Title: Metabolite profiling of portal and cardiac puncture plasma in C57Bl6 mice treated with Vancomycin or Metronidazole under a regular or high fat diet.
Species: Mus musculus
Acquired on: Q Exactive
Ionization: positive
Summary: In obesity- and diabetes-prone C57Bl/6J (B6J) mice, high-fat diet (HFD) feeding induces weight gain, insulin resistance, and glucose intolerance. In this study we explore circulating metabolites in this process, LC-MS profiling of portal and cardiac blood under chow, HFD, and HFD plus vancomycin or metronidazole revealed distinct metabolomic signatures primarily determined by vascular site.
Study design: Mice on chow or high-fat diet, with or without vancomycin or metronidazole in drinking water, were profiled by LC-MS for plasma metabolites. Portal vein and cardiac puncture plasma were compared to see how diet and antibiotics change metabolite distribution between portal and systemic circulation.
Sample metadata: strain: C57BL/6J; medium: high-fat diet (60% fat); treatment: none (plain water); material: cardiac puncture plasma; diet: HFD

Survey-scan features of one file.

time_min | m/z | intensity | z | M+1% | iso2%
6.83 | 128.130 | 2.2e6 | - | - | -
6.83 | 102.127 | 1.9e6 | - | - | -
6.83 | 130.049 | 2.5e5 | - | - | -
6.83 | 118.064 | 2.3e5 | - | - | -
6.84 | 191.080 | 2.1e6 | 1 | 11 | -
6.84 | 213.062 | 1.1e6 | 1 | 11 | -
6.84 | 369.122 | 2.7e5 | 1 | 12 | -
6.84 | 126.021 | 2.0e5 | - | - | -
6.84 | 250.178 | 1.9e5 | - | - | -
6.85 | 144.981 | 9.8e5 | 1 | 7 | 65
6.85 | 221.091 | 9.3e5 | 1 | 14 | -
6.85 | 204.044 | 3.5e5 | - | - | -
6.85 | 167.083 | 2.4e5 | - | - | -
6.85 | 131.048 | 3.7e5 | 1 | 14 | -
6.85 | 427.300 | 3.3e5 | 1 | 24 | -
6.85 | 243.072 | 2.0e5 | - | - | -
6.85 | 210.049 | 1.6e6 | 1 | 9 | -
6.85 | 127.124 | 1.0e6 | - | - | -
6.85 | 149.059 | 5.6e5 | 1 | 14 | -
6.85 | 190.085 | 2.2e5 | - | - | -
6.86 | 114.066 | 2.6e5 | - | - | -
6.87 | 776.572 | 3.6e5 | 1 | 40 | 19
6.87 | 80.024 | 2.6e5 | - | - | -
6.87 | 157.109 | 1.8e5 | - | - | -
6.87 | 102.127 | 2.5e6 | - | - | -
6.87 | 370.293 | 1.0e6 | 1 | 21 | -
6.87 | 130.158 | 6.1e5 | 1 | 11 | -
6.87 | 141.000 | 2.6e5 | - | - | -
6.88 | 218.099 | 1.0e6 | - | - | -
6.88 | 163.132 | 6.6e5 | - | - | -
6.88 | 151.096 | 3.1e5 | - | - | -
6.88 | 372.308 | 1.0e6 | 1 | 22 | -
6.88 | 83.060 | 2.7e5 | - | - | -
6.89 | 171.148 | 1.2e6 | - | - | -
6.89 | 101.070 | 8.1e5 | - | - | -
6.89 | 88.112 | 5.7e5 | - | - | -
6.89 | 116.143 | 2.5e5 | - | - | -
6.89 | 239.147 | 2.4e5 | - | - | -
6.89 | 347.148 | 3.2e6 | 1 | 23 | 3
6.89 | 130.097 | 1.1e6 | 1 | 6 | -
6.90 | 102.127 | 2.8e6 | - | - | -
6.90 | 369.130 | 7.1e5 | 1 | 18 | -
6.90 | 143.154 | 3.4e5 | - | - | -
6.90 | 173.200 | 1.9e5 | - | - | -
6.90 | 195.122 | 5.6e5 | - | - | -
6.91 | 173.078 | 4.1e5 | - | - | -
6.91 | 101.070 | 9.1e5 | 1 | 6 | -
6.91 | 83.060 | 3.3e5 | - | - | -
6.92 | 286.222 | 5.7e5 | 1 | 14 | -
6.92 | 72.080 | 3.8e5 | - | - | -
6.92 | 132.101 | 2.7e5 | - | - | -
6.93 | 128.081 | 1.9e6 | 1 | 6 | 8
6.93 | 124.086 | 3.5e5 | - | - | -
6.93 | 145.169 | 2.0e5 | - | - | -
6.93 | 167.153 | 2.6e5 | - | - | -
6.93 | 368.277 | 2.4e5 | - | - | -
6.93 | 139.122 | 2.2e5 | 1 | 9 | -
6.93 | 206.091 | 2.0e5 | - | - | -
6.93 | 158.153 | 5.1e5 | 1 | 10 | -
6.93 | 116.106 | 1.8e5 | - | - | -
6.94 | 155.010 | 3.9e5 | - | - | -
6.94 | 130.108 | 2.3e5 | - | - | -
6.94 | 72.080 | 1.9e6 | 1 | 6 | -
6.95 | 347.296 | 3.7e5 | - | - | -
6.95 | 231.169 | 2.0e5 | - | - | -
6.96 | 173.148 | 2.7e5 | - | - | -
6.96 | 100.075 | 2.4e5 | - | - | -
6.97 | 165.054 | 2.6e6 | 1 | 9 | -
6.97 | 154.122 | 5.7e5 | - | - | -
6.97 | 74.060 | 2.8e5 | - | - | -
6.97 | 362.017 | 2.6e5 | - | - | -
6.97 | 396.184 | 2.5e5 | - | - | -
6.97 | 136.075 | 1.5e6 | 1 | 8 | -
6.97 | 226.043 | 1.1e6 | - | - | -
6.97 | 365.277 | 8.1e5 | - | - | -
6.97 | 613.335 | 3.7e5 | - | - | -
6.97 | 151.130 | 2.8e5 | - | - | -
6.97 | 368.277 | 2.1e5 | - | - | -
6.97 | 243.072 | 2.0e5 | - | - | -
6.97 | 147.043 | 1.9e5 | - | - | -
6.97 | 608.381 | 5.1e5 | 1 | 42 | -
6.97 | 274.095 | 4.0e5 | - | - | -
6.97 | 123.043 | 3.1e5 | - | - | -
6.98 | 221.091 | 4.1e5 | - | - | -
6.99 | 150.127 | 1.9e6 | - | - | -
6.99 | 343.293 | 6.9e5 | - | - | -
6.99 | 81.017 | 6.1e5 | - | - | -
6.99 | 357.695 | 2.4e5 | - | - | -
6.99 | 211.140 | 2.0e5 | - | - | -
6.99 | 234.156 | 1.3e6 | 1 | 14 | -
6.99 | 80.024 | 2.5e5 | - | - | -
6.99 | 391.281 | 2.3e5 | - | - | -
6.99 | 160.041 | 1.9e5 | - | - | -
7.00 | 355.217 | 6.7e5 | 2 | 41 | -
7.00 | 209.104 | 4.7e5 | - | - | -
7.00 | 346.704 | 2.9e5 | - | - | -
7.00 | 697.355 | 6.9e5 | 1 | 50 | -
7.00 | 195.137 | 3.8e5 | - | - | -
7.01 | 692.400 | 1.1e6 | 1 | 30 | 11
7.01 | 229.201 | 1.9e5 | - | - | -
7.01 | 185.164 | 8.6e5 | - | - | -
7.01 | 198.184 | 4.3e5 | - | - | -
7.01 | 276.094 | 1.8e5 | - | - | -
7.02 | 102.127 | 3.0e6 | - | - | -
7.02 | 344.277 | 2.6e5 | 1 | 27 | -
7.02 | 109.075 | 1.9e5 | - | - | -
7.03 | 151.096 | 3.3e5 | - | - | -
7.03 | 273.252 | 2.5e5 | - | - | -
7.03 | 90.976 | 5.4e5 | - | - | -
7.03 | 217.103 | 3.7e5 | - | - | -
7.03 | 143.154 | 3.4e5 | - | - | -
7.03 | 135.101 | 2.5e5 | - | - | -
7.04 | 160.107 | 8.6e5 | - | - | -
7.04 | 173.078 | 4.2e5 | 1 | 8 | -
7.04 | 158.963 | 2.2e5 | - | - | -
7.04 | 87.055 | 2.0e5 | - | - | -
7.04 | 86.096 | 5.0e5 | - | - | -
7.04 | 139.122 | 2.3e5 | - | - | -
7.05 | 101.070 | 8.3e5 | 1 | 4 | -
7.05 | 146.164 | 4.0e5 | - | - | -
7.05 | 90.091 | 5.5e5 | - | - | -
7.05 | 83.060 | 3.1e5 | - | - | -
7.05 | 141.000 | 2.9e5 | - | - | -
7.05 | 103.130 | 2.4e5 | - | - | -
7.05 | 173.200 | 2.2e5 | - | - | -
7.05 | 111.055 | 1.9e5 | - | - | -
7.05 | 160.107 | 1.2e6 | 1 | 7 | -
7.05 | 116.081 | 1.0e6 | 1 | 4 | -
7.05 | 176.065 | 7.9e5 | - | - | -
7.05 | 171.185 | 3.9e5 | - | - | -
7.06 | 87.099 | 2.1e5 | - | - | -
7.07 | 192.159 | 7.8e5 | 1 | 8 | -
7.08 | 780.545 | 2.0e5 | 1 | 53 | -
7.08 | 102.127 | 2.7e6 | - | - | -
7.09 | 312.038 | 3.3e5 | 1 | 12 | -
7.10 | 176.065 | 3.2e6 | 1 | 7 | -
7.10 | 237.085 | 3.5e5 | 1 | 12 | -
7.10 | 329.140 | 3.1e5 | 1 | 17 | -
7.10 | 133.098 | 2.3e5 | 1 | 9 | -
7.10 | 397.127 | 2.2e5 | 1 | 9 | -
7.10 | 482.216 | 2.2e5 | 1 | 19 | -
7.10 | 244.052 | 2.0e5 | - | - | -
7.11 | 118.097 | 4.0e5 | 1 | 5 | -
7.12 | 226.081 | 1.9e5 | 1 | 9 | -
7.12 | 116.143 | 3.3e5 | - | - | -
7.14 | 102.127 | 2.8e6 | - | - | -
7.14 | 75.099 | 1.2e6 | - | - | -
7.14 | 133.031 | 3.2e5 | - | - | -
7.14 | 797.646 | 2.9e5 | - | - | -
7.15 | 652.406 | 4.1e5 | 1 | 36 | -
7.15 | 87.292 | 2.4e5 | - | - | -
7.15 | 783.630 | 1.4e6 | 1 | 48 | -
7.16 | 799.662 | 1.6e6 | - | - | -
7.16 | 104.052 | 5.2e5 | - | - | -
7.16 | 189.086 | 3.3e5 | 1 | 10 | -
7.16 | 130.086 | 6.7e5 | - | - | -
7.17 | 368.717 | 3.2e5 | 2 | 49 | -
7.17 | 377.230 | 1.3e6 | 2 | 39 | -
7.17 | 166.052 | 1.1e6 | - | - | -
7.17 | 736.427 | 9.1e5 | 1 | 34 | -
7.17 | 194.021 | 7.2e5 | 1 | 6 | -
7.18 | 133.031 | 2.7e6 | 1 | 4 | 4
7.18 | 102.127 | 2.6e6 | - | - | -
7.18 | 104.052 | 8.3e5 | 1 | 7 | 5
7.18 | 771.630 | 4.8e5 | 1 | 53 | -
7.19 | 166.052 | 2.9e6 | 1 | 5 | 4
7.19 | 757.615 | 2.4e6 | - | - | -
7.19 | 170.024 | 8.8e5 | 1 | 6 | -
7.19 | 188.034 | 5.4e5 | - | - | -
7.19 | 779.597 | 3.2e5 | 1 | 45 | -
7.19 | 302.194 | 2.9e5 | 1 | 20 | -
7.19 | 344.226 | 2.4e5 | 1 | 22 | -
7.19 | 755.599 | 1.9e5 | 1 | 54 | -
7.19 | 158.099 | 3.8e5 | 1 | 14 | -
7.20 | 204.044 | 2.3e5 | - | - | -
7.20 | 758.618 | 1.2e6 | - | - | -
7.20 | 773.646 | 1.1e6 | 1 | 48 | -
7.20 | 273.088 | 6.3e5 | 1 | 13 | 4
7.20 | 316.246 | 3.0e5 | 1 | 17 | -
7.22 | 781.612 | 4.3e5 | - | - | -
7.22 | 192.158 | 2.5e5 | 1 | 7 | -
7.23 | 133.104 | 2.8e6 | 1 | 8 | -
7.23 | 788.665 | 2.5e6 | 1 | 28 | 6
7.23 | 176.065 | 2.2e6 | 1 | 7 | -
7.23 | 728.572 | 2.8e5 | - | - | -
7.23 | 745.616 | 5.7e5 | 1 | 47 | 14
7.23 | 329.140 | 2.2e5 | 1 | 17 | -
7.23 | 782.616 | 1.8e5 | - | - | -
7.23 | 312.038 | 2.0e5 | - | - | -
7.24 | 314.230 | 1.9e5 | 1 | 23 | -
7.24 | 364.103 | 3.4e5 | 1 | 20 | -
7.25 | 729.584 | 2.9e6 | 1 | 50 | -
7.25 | 751.565 | 4.2e5 | 1 | 48 | -
7.25 | 102.127 | 2.9e6 | - | - | -
7.25 | 753.581 | 6.6e5 | 1 | 46 | 15
7.26 | 78.171 | 2.3e5 | - | - | -
7.27 | 123.091 | 9.9e5 | 1 | 8 | -
7.27 | 717.584 | 6.8e5 | 1 | 48 | 9
7.28 | 78.172 | 6.3e5 | - | - | -
7.28 | 161.091 | 1.9e5 | - | - | -
